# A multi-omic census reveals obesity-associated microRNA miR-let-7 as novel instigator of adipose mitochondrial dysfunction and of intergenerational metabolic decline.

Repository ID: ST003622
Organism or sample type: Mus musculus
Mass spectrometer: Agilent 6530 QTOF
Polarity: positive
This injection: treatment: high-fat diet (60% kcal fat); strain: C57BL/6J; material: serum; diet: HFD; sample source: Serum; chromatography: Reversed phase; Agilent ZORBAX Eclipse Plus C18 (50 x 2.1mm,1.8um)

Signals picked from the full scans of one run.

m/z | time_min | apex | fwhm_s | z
621.719 | 3.83 | 2.2e3 | 2 | 2
399.102 | 3.83 | 2.0e3 | 2 | -
688.654 | 3.83 | 1.4e3 | 2 | -
312.678 | 3.83 | 1.2e3 | 2 | -
110.014 | 3.83 | 8.6e2 | 3 | -
207.112 | 3.83 | 7.9e2 | 2 | -
180.989 | 3.83 | 6.9e2 | 7 | -
680.673 | 3.83 | 6.7e2 | 2 | 2
480.222 | 3.84 | 1.6e3 | 2 | -
219.122 | 3.84 | 1.3e3 | 2 | -
272.172 | 3.84 | 1.1e3 | 4 | -
279.135 | 3.84 | 3.6e3 | 3 | -
195.992 | 3.84 | 1.1e3 | 3 | -
233.081 | 3.84 | 1.1e3 | 2 | -
449.255 | 3.84 | 7.9e2 | 2 | -
405.197 | 3.85 | 2.3e3 | 2 | -
261.141 | 3.85 | 1.5e3 | 2 | -
436.216 | 3.85 | 8.8e2 | 2 | -
124.086 | 3.85 | 6.6e2 | 7 | -
351.701 | 3.85 | 1.4e3 | 2 | -
182.078 | 3.85 | 1.0e3 | 2 | -
149.987 | 3.85 | 1.0e3 | 12 | -
280.132 | 3.85 | 7.6e2 | 2 | -
140.068 | 3.86 | 3.9e3 | 3 | -
81.938 | 3.86 | 1.6e3 | 87 | -
224.126 | 3.86 | 9.0e2 | 6 | -
106.086 | 3.86 | 2.4e3 | 7 | -
943.991 | 3.87 | 2.4e3 | 64 | -
194.119 | 3.87 | 1.1e3 | 7 | -
139.963 | 3.87 | 9.3e2 | 5 | -
205.096 | 3.87 | 8.5e2 | 2 | -
304.138 | 3.87 | 8.4e2 | 2 | -
91.505 | 3.87 | 7.3e2 | 10 | -
275.115 | 3.87 | 7.0e2 | 3 | -
88.509 | 3.87 | 6.9e2 | 8 | -
433.248 | 3.88 | 1.5e3 | 2 | -
90.009 | 3.88 | 1.1e3 | 6 | -
417.102 | 3.88 | 9.2e2 | 3 | -
207.986 | 3.88 | 6.6e2 | 8 | -
456.747 | 3.88 | 1.1e3 | 2 | -
68.993 | 3.88 | 9.0e2 | 13 | -
233.323 | 3.88 | 7.0e2 | 2 | -
130.008 | 3.89 | 2.9e3 | 11 | -
173.080 | 3.89 | 2.7e3 | 2 | -
263.077 | 3.89 | 1.2e3 | 6 | -
85.031 | 3.89 | 8.8e2 | 6 | -
196.122 | 3.89 | 6.9e2 | 6 | -
201.075 | 3.89 | 1.3e3 | 2 | -
59.060 | 3.89 | 6.8e2 | 7 | -
154.967 | 3.90 | 1.3e3 | 8 | -
159.967 | 3.90 | 8.2e2 | 11 | -
123.059 | 3.90 | 7.9e2 | 11 | -
158.962 | 3.90 | 3.4e3 | 13 | -
157.083 | 3.90 | 2.2e3 | 2 | -
223.989 | 3.90 | 1.2e3 | 10 | -
577.802 | 3.90 | 7.3e2 | 2 | -
113.964 | 3.90 | 6.8e2 | 1 | -
442.237 | 3.91 | 1.7e3 | 2 | -
196.060 | 3.91 | 1.3e3 | 2 | -
110.011 | 3.91 | 1.1e3 | 7 | -
139.966 | 3.91 | 8.8e2 | 4 | -
305.126 | 3.91 | 7.1e2 | 4 | -
136.048 | 3.92 | 2.7e3 | 2 | -
122.964 | 3.92 | 1.9e3 | 16 | -
156.043 | 3.92 | 9.1e2 | 2 | -
146.117 | 3.93 | 3.1e3 | 2 | -
136.051 | 3.93 | 2.5e3 | 4 | -
1041.437 | 3.93 | 9.2e2 | 2 | 1
184.985 | 3.93 | 8.5e2 | 2 | -
316.138 | 3.93 | 3.5e3 | 3 | -
461.088 | 3.93 | 1.9e3 | 2 | -
199.143 | 3.94 | 2.4e3 | 10 | -
330.087 | 3.94 | 1.5e3 | 2 | -
159.007 | 3.94 | 9.3e2 | 3 | -
235.118 | 3.94 | 2.4e3 | 1 | -
384.223 | 3.94 | 2.3e3 | 2 | -
229.154 | 3.94 | 1.9e3 | 4 | -
301.128 | 3.94 | 1.8e3 | 4 | -
406.205 | 3.94 | 1.7e3 | 2 | -
90.010 | 3.94 | 1.1e3 | 2 | -
130.968 | 3.94 | 7.4e2 | 8 | -
96.959 | 3.94 | 7.3e2 | 3 | -
253.124 | 3.95 | 2.7e3 | 2 | -
270.155 | 3.95 | 2.2e3 | 2 | -
171.112 | 3.95 | 1.7e3 | 2 | -
349.140 | 3.95 | 1.7e3 | 4 | 1
250.112 | 3.95 | 1.7e3 | 2 | -
247.113 | 3.95 | 1.4e3 | 4 | -
195.994 | 3.95 | 1.1e3 | 9 | -
151.035 | 3.95 | 1.0e3 | 17 | -
143.111 | 3.95 | 9.6e2 | 2 | -
68.996 | 3.95 | 8.8e2 | 3 | -
183.988 | 3.95 | 7.0e2 | 7 | -
231.169 | 3.95 | 2.7e3 | 2 | -
318.152 | 3.95 | 2.5e3 | 2 | -
167.013 | 3.95 | 1.5e3 | 29 | -
310.174 | 3.95 | 1.5e3 | 2 | -
197.998 | 3.95 | 7.5e2 | 7 | -
280.130 | 3.96 | 2.1e3 | 3 | -
389.136 | 3.96 | 1.2e3 | 2 | 1
